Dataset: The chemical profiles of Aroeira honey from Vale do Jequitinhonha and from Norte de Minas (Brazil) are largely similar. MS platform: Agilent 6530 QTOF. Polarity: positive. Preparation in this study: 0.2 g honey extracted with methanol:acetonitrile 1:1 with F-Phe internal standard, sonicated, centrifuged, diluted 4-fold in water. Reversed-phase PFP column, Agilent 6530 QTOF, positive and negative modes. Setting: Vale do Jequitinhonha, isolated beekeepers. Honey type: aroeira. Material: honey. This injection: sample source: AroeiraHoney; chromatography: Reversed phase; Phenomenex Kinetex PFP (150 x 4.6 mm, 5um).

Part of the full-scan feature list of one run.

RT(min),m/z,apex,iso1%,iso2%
2.31,166.959,1.3e3,-,-
2.31,264.100,1.2e3,-,-
2.31,160.112,1.1e3,-,-
2.31,526.174,1.1e3,-,-
2.31,100.930,1.0e3,-,-
2.31,194.092,1.0e3,-,-
2.32,312.129,3.2e3,25,-
2.32,340.112,2.6e3,-,-
2.32,125.034,1.8e3,-,-
2.32,368.153,1.6e3,-,-
2.32,236.114,1.5e3,-,-
2.32,102.943,1.1e3,-,-
2.32,137.964,1.0e3,-,-
2.32,158.083,1.0e3,-,-
2.33,381.145,3.4e3,23,-
2.33,241.945,2.2e3,-,-
2.33,386.165,1.8e3,-,-
2.33,152.903,1.5e3,-,-
2.33,134.893,1.2e3,-,-
2.33,366.137,1.2e3,-,-
2.33,356.156,1.2e3,-,-
2.33,154.974,1.0e3,-,-
2.34,131.930,2.1e3,-,-
2.34,152.978,1.3e3,-,-
2.34,170.081,1.3e3,-,-
2.34,189.160,1.1e3,-,-
2.34,124.964,9.4e2,-,-
2.34,138.964,2.4e3,-,-
2.34,109.943,1.8e3,-,-
2.34,152.071,1.7e3,-,-
2.34,104.009,1.4e3,-,-
2.35,413.267,3.1e3,35,-
2.35,122.096,2.4e3,-,-
2.35,122.967,1.4e3,-,-
2.35,329.173,1.4e3,-,-
2.35,244.943,1.2e3,-,-
2.35,125.927,1.2e3,-,-
2.35,393.298,1.2e3,-,-
2.36,220.116,3.3e3,-,-
2.36,390.188,2.7e3,-,-
2.36,334.090,9.9e2,-,-
2.36,445.796,9.9e2,-,-
2.37,316.995,3.4e3,-,-
2.37,118.087,2.2e3,-,-
2.37,144.981,2.2e3,-,-
2.37,301.017,2.0e3,-,-
2.37,404.096,1.8e3,-,-
2.37,249.045,1.5e3,-,-
2.37,150.112,1.4e3,-,-
2.37,288.113,1.4e3,-,-
2.37,280.995,1.1e3,-,-
2.37,181.097,9.9e2,-,-
2.38,348.129,3.6e3,-,-
2.38,220.113,3.4e3,-,-
2.38,428.176,2.2e3,-,-
2.38,388.122,2.0e3,-,-
2.38,351.212,1.8e3,-,-
2.38,488.197,1.6e3,-,-
2.38,140.963,1.4e3,-,-
2.38,254.994,1.4e3,-,-
2.38,391.286,1.3e3,-,-
2.38,441.801,1.1e3,-,-
2.38,230.102,1.1e3,-,-
2.38,338.146,1.0e3,-,-
2.38,279.159,9.8e2,-,-
2.39,174.076,3.8e3,-,-
2.39,332.965,2.9e3,-,-
2.39,437.056,2.8e3,-,-
2.39,154.134,2.7e3,-,-
2.39,218.103,2.4e3,-,-
2.39,236.109,2.2e3,-,-
2.39,274.091,2.2e3,-,-
2.39,252.141,2.2e3,-,-
2.39,314.133,2.0e3,-,-
2.39,279.042,2.0e3,-,-
2.39,169.008,2.0e3,-,-
2.39,462.171,2.0e3,-,-
2.39,427.192,1.9e3,-,-
2.39,283.111,1.7e3,-,-
2.39,368.160,1.4e3,-,-
2.39,126.967,1.3e3,-,-
2.39,180.973,1.2e3,-,-
2.39,442.192,1.2e3,-,-
2.39,102.968,1.2e3,-,-
2.39,189.017,1.1e3,-,-
2.39,418.132,1.1e3,-,-
2.39,198.124,9.7e2,-,-
2.39,241.081,3.9e3,-,-
2.39,229.029,3.3e3,-,-
2.39,124.991,2.6e3,-,-
2.39,190.100,2.6e3,-,-
2.39,126.948,2.4e3,-,-
2.39,440.178,2.4e3,-,-
2.39,202.071,2.3e3,-,-
2.39,205.030,2.2e3,-,-
2.39,259.039,2.2e3,-,-
2.39,140.986,2.2e3,-,-
2.39,202.108,2.1e3,-,-
2.39,458.186,2.0e3,-,-
2.39,140.023,2.0e3,-,-
